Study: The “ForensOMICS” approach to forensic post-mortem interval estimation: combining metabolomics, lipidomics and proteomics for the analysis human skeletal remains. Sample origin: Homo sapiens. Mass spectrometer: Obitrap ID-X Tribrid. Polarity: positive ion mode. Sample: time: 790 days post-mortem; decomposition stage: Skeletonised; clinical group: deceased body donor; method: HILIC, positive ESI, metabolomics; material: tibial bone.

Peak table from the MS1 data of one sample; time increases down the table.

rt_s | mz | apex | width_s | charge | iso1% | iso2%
477 | 338.049 | 1.6e5 | 4 | - | - | -
477 | 340.047 | 1.4e5 | 4 | - | - | -
477 | 711.068 | 1.3e5 | 4 | - | - | -
477 | 285.046 | 1.3e5 | 4 | - | - | -
477 | 287.043 | 8.8e4 | 4 | - | - | -
477 | 336.052 | 7.5e4 | 4 | - | - | -
477 | 393.050 | 5.2e4 | 4 | - | - | -
477 | 342.044 | 5.2e4 | 4 | - | - | -
477 | 499.056 | 4.7e4 | 4 | - | - | -
477 | 448.050 | 4.4e4 | 4 | - | - | -
477 | 343.005 | 4.8e4 | 5 | - | - | -
477 | 345.002 | 4.5e4 | 5 | - | - | -
478 | 150.112 | 2.8e5 | 5 | - | - | -
478 | 287.134 | 6.6e4 | 5 | - | - | -
478 | 142.097 | 6.1e4 | 4 | - | - | -
478 | 237.123 | 5.8e4 | 5 | - | - | -
478 | 315.165 | 5.5e4 | 4 | - | - | -
479 | 157.108 | 1.6e5 | 4 | - | - | -
479 | 416.285 | 1.3e5 | 5 | 1 | 13 | -
479 | 460.311 | 1.1e5 | 7 | - | - | -
479 | 797.997 | 7.8e4 | 2 | - | - | -
479 | 437.235 | 6.9e4 | 3 | - | - | -
479 | 599.880 | 5.7e4 | 3 | - | - | -
479 | 548.363 | 5.7e4 | 8 | - | - | -
479 | 481.261 | 5.5e4 | 3 | - | - | -
479 | 583.074 | 5.4e4 | 5 | - | - | -
479 | 160.121 | 5.1e4 | 4 | - | - | -
479 | 464.430 | 4.6e4 | 6 | - | - | -
479 | 126.055 | 2.2e5 | 10 | - | - | -
480 | 228.170 | 6.2e4 | 5 | - | - | -
480 | 399.198 | 5.6e4 | 4 | - | - | -
481 | 229.154 | 1.5e5 | 6 | - | - | -
481 | 328.232 | 1.2e5 | 9 | - | - | -
481 | 240.180 | 7.2e4 | 6 | - | - | -
481 | 263.138 | 6.8e4 | 5 | - | - | -
481 | 708.510 | 5.7e4 | 5 | 1 | 43 | -
481 | 721.505 | 5.3e4 | 7 | 1 | 49 | -
481 | 305.156 | 4.6e4 | 15 | - | - | -
481 | 695.509 | 4.5e4 | 3 | - | - | -
483 | 140.081 | 1.2e5 | 5 | - | - | -
